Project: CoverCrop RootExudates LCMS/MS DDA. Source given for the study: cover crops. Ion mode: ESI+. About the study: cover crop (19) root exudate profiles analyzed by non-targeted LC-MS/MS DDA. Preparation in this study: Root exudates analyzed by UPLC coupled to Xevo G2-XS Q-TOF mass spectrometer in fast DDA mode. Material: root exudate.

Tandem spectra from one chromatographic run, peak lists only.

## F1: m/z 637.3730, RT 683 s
> 100.115 614
> 118.100 456
> 137.136 509
> 164.006 965
> 255.122 527
> 259.086 509
> 296.229 474
> 330.180 439
> 359.214 474
> 360.160 439
> 401.248 579
> 463.315 439
> 463.751 1000
> 475.339 631
> 505.589 509
> 522.291 456
> 541.416 719
> 595.305 702

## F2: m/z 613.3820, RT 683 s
> 89.066 103
> 104.080 158
> 151.077 81
> 161.061 78
> 179.118 109
> 213.117 87
> 221.133 81
> 237.154 84
> 266.178 87
> 284.202 112
> 371.243 78
> 473.341 1000
> 478.292 87
> 509.932 214
> 523.262 124
> 527.248 112
> 547.982 87
> 571.360 217

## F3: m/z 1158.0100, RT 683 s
> 257.204 588
> 381.138 471
> 383.236 569
> 537.289 608
> 772.679 529
> 789.763 765
> 830.990 647
> 868.710 549
> 876.180 588
> 901.382 510
> 978.404 784
> 1019.926 569
> 1030.725 510
> 1107.466 1000
> 1113.577 726
> 1117.967 529
> 1118.115 667
> 1141.216 686

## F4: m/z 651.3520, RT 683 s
> 109.095 23
> 117.093 25
> 188.102 25
> 267.128 24
> 315.189 31
> 371.181 23
> 374.384 23
> 421.212 24
> 468.132 41
> 498.358 23
> 502.204 26
> 510.315 24
> 567.261 23
> 611.288 27
> 632.061 26
> 633.336 23
> 636.716 26
> 651.358 1000

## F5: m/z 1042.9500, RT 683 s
> 349.267 60
> 493.559 38
> 515.378 36
> 571.332 32
> 706.444 32
> 719.502 33
> 727.278 68
> 781.494 94
> 803.959 60
> 863.357 30
> 888.613 45
> 902.953 30
> 923.513 69
> 960.883 39
> 981.491 36
> 1011.347 66
> 1026.449 36
> 1042.942 1000

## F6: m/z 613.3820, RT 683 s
> 89.062 163
> 94.071 145
> 161.076 186
> 177.111 221
> 239.239 169
> 270.267 145
> 280.215 233
> 281.197 262
> 299.088 163
> 328.144 145
> 335.259 157
> 349.294 227
> 391.287 145
> 472.715 163
> 473.345 1000
> 473.365 698
> 523.130 267
> 538.774 233

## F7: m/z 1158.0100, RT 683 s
> 453.171 309
> 606.912 247
> 683.974 309
> 712.320 227
> 723.555 268
> 792.084 505
> 851.911 227
> 884.381 299
> 933.386 216
> 1007.428 237
> 1059.069 227
> 1073.476 237
> 1076.995 1000
> 1113.004 289
> 1113.702 350
> 1119.854 381
> 1144.384 258
> 1148.614 299

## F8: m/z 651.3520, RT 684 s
> 209.192 474
> 211.084 474
> 249.085 559
> 281.186 678
> 282.199 627
> 325.290 525
> 332.770 474
> 353.180 610
> 367.141 796
> 368.219 525
> 464.411 508
> 534.032 525
> 584.346 525
> 610.382 593
> 628.385 1000
> 630.750 746
> 632.424 492
> 638.838 458

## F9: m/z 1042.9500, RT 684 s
> 731.327 51
> 738.876 32
> 768.712 44
> 788.038 32
> 792.337 63
> 846.580 32
> 906.159 54
> 928.377 36
> 958.215 38
> 966.055 39
> 979.031 33
> 986.732 38
> 989.015 39
> 1003.374 33
> 1023.335 36
> 1025.052 36
> 1038.253 48
> 1042.939 1000

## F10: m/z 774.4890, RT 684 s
> 59.051 23
> 145.117 20
> 196.134 20
> 315.209 27
> 414.075 41
> 457.312 72
> 466.264 30
> 469.167 39
> 533.361 21
> 556.298 41
> 598.957 24
> 617.243 25
> 639.371 32
> 642.846 29
> 672.336 50
> 688.363 21
> 735.109 23
> 774.498 1000

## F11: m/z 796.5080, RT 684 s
> 135.118 25
> 259.123 31
> 281.190 40
> 309.189 30
> 424.421 43
> 427.190 40
> 513.236 26
> 553.190 25
> 562.273 28
> 569.222 34
> 604.416 27
> 612.493 32
> 664.007 29
> 674.815 28
> 683.752 36
> 694.401 40
> 786.966 24
> 796.507 1000

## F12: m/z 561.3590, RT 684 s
> 109.105 1000
> 117.071 549
> 129.099 471
> 161.086 569
> 179.069 510
> 245.104 549
> 257.104 431
> 300.133 785
> 301.068 961
> 355.069 588
> 357.072 667
> 440.657 627
> 462.423 647
> 491.279 451
> 497.321 647
> 505.832 471
> 539.005 980
> 542.800 471

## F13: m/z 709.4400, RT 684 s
> 78.961 354
> 135.107 193
> 239.200 149
> 323.217 232
> 324.153 204
> 353.068 133
> 369.177 133
> 412.234 133
> 471.975 133
> 491.336 133
> 495.992 376
> 546.974 138
> 576.565 199
> 601.270 160
> 666.451 149
> 669.392 221
> 692.407 227
> 709.430 1000

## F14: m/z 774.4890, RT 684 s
> 103.042 19
> 158.125 16
> 221.086 17
> 297.197 21
> 412.189 17
> 443.155 26
> 474.299 21
> 478.224 26
> 522.975 17
> 528.307 17
> 541.294 18
> 553.363 56
> 555.656 20
> 702.300 17
> 738.351 29
> 757.441 17
> 759.817 19
> 774.497 1000

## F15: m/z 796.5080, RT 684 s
> 89.062 35
> 177.115 23
> 382.124 30
> 401.143 33
> 407.276 22
> 425.202 27
> 430.725 77
> 439.284 33
> 458.304 30
> 508.841 43
> 523.109 19
> 602.726 28
> 685.347 21
> 744.552 20
> 751.482 27
> 774.371 21
> 780.099 24
> 796.517 1000

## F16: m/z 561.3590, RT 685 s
> 129.056 48
> 204.143 58
> 229.116 37
> 295.124 33
> 299.199 45
> 321.192 50
> 341.225 38
> 367.098 34
> 385.190 45
> 408.096 33
> 434.712 40
> 469.314 40
> 488.441 55
> 491.314 45
> 501.303 95
> 525.331 51
> 557.551 48
> 561.366 1000

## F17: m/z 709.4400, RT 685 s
> 196.139 152
> 197.090 66
> 288.976 72
> 290.166 143
> 299.190 132
> 321.186 66
> 411.244 69
> 427.223 69
> 441.207 69
> 465.987 83
> 484.333 80
> 512.930 77
> 617.442 77
> 628.424 94
> 665.484 74
> 668.312 72
> 669.393 103
> 709.435 1000

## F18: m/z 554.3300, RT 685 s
> 117.089 490
> 125.032 510
> 175.158 1000
> 197.231 592
> 228.081 571
> 275.117 551
> 313.079 939
> 323.310 1000
> 341.050 714
> 369.257 551
> 372.325 816
> 374.188 592
> 474.215 490
> 483.242 510
> 484.259 939
> 511.385 592
> 513.275 510
> 526.358 469

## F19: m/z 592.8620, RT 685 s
> 107.096 480
> 186.126 560
> 194.158 480
> 254.266 840
> 281.201 480
> 285.114 900
> 294.174 660
> 339.137 460
> 357.219 660
> 462.362 560
> 484.920 660
> 533.400 520
> 534.401 600
> 535.347 500
> 553.239 1000
> 557.324 520
> 575.802 620
> 576.399 480

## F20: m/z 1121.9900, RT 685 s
> 282.104 323
> 367.138 323
> 605.396 400
> 671.195 369
> 676.364 308
> 699.587 385
> 720.613 308
> 786.589 1000
> 813.823 323
> 829.406 369
> 851.249 323
> 883.264 338
> 908.901 323
> 1041.013 446
> 1058.130 354
> 1076.452 492
> 1077.311 615
> 1106.171 569

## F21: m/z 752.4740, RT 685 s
> 140.072 211
> 221.130 360
> 238.069 219
> 289.130 281
> 314.199 307
> 439.265 219
> 441.230 237
> 471.283 219
> 521.232 324
> 578.298 219
> 591.383 237
> 644.885 219
> 688.385 368
> 712.467 219
> 716.455 1000
> 723.496 228
> 731.837 211
> 735.122 202

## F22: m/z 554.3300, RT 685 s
> 101.119 475
> 125.108 441
> 140.092 373
> 175.045 966
> 189.164 390
> 210.147 373
> 243.004 475
> 251.145 509
> 272.168 543
> 286.111 661
> 310.284 390
> 337.136 509
> 355.084 610
> 411.305 1000
> 418.170 373
> 436.296 458
> 513.305 848
> 525.348 526

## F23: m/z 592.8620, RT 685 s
> 125.034 333
> 193.125 424
> 225.099 500
> 245.139 455
> 250.217 364
> 287.804 394
> 302.163 364
> 385.215 500
> 390.129 455
> 391.284 394
> 433.509 394
> 441.222 409
> 466.353 530
> 515.362 439
> 525.184 409
> 525.840 576
> 532.952 1000
> 576.201 455

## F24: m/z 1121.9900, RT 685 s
> 295.118 419
> 306.169 558
> 479.093 465
> 540.222 1000
> 663.396 628
> 739.443 767
> 822.580 465
> 834.277 512
> 906.860 465
> 909.523 419
> 911.371 465
> 973.512 837
> 1026.416 488
> 1054.392 465
> 1055.576 884
> 1058.325 604
> 1081.938 535
> 1107.596 930

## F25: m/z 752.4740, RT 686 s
> 133.082 412
> 177.108 431
> 282.202 1000
> 294.073 745
> 357.230 490
> 373.065 490
> 420.196 451
> 421.309 471
> 464.241 627
> 548.846 549
> 593.334 529
> 636.210 431
> 638.244 431
> 686.417 490
> 699.554 490
> 707.260 608
> 724.107 471
> 749.636 490

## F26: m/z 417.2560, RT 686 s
> 87.014 37
> 111.002 43
> 111.018 91
> 129.019 1000
> 129.026 260
> 130.018 64
> 139.001 163
> 139.009 274
> 152.088 52
> 157.014 236
> 161.142 66
> 185.079 365
> 208.105 72
> 326.116 38
> 334.852 44
> 335.152 61
> 377.268 57
> 403.215 371

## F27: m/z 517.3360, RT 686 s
> 100.117 697
> 107.965 651
> 111.122 488
> 135.121 558
> 293.172 581
> 307.194 512
> 318.893 628
> 337.167 558
> 343.176 884
> 343.261 512
> 349.174 512
> 389.233 628
> 394.677 628
> 436.223 605
> 459.283 581
> 477.292 954
> 500.319 1000
> 510.329 605

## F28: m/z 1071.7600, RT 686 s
> 120.008 28
> 575.923 26
> 655.401 23
> 667.101 26
> 710.369 26
> 783.521 39
> 820.147 29
> 843.651 27
> 884.492 32
> 898.147 23
> 933.381 29
> 956.853 36
> 992.262 34
> 1035.127 53
> 1036.132 57
> 1054.549 31
> 1054.632 26
> 1071.744 1000

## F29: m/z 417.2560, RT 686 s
> 111.006 86
> 129.019 1000
> 139.000 39
> 139.008 99
> 185.083 212
> 335.154 59
> 403.217 186

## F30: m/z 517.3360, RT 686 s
> 79.061 70
> 122.066 45
> 148.088 50
> 180.890 48
> 193.022 64
> 251.043 59
> 259.119 61
> 296.173 45
> 313.094 68
> 313.132 91
> 337.205 57
> 406.365 54
> 447.305 116
> 471.712 57
> 473.356 61
> 477.308 77
> 499.321 48
> 517.342 1000
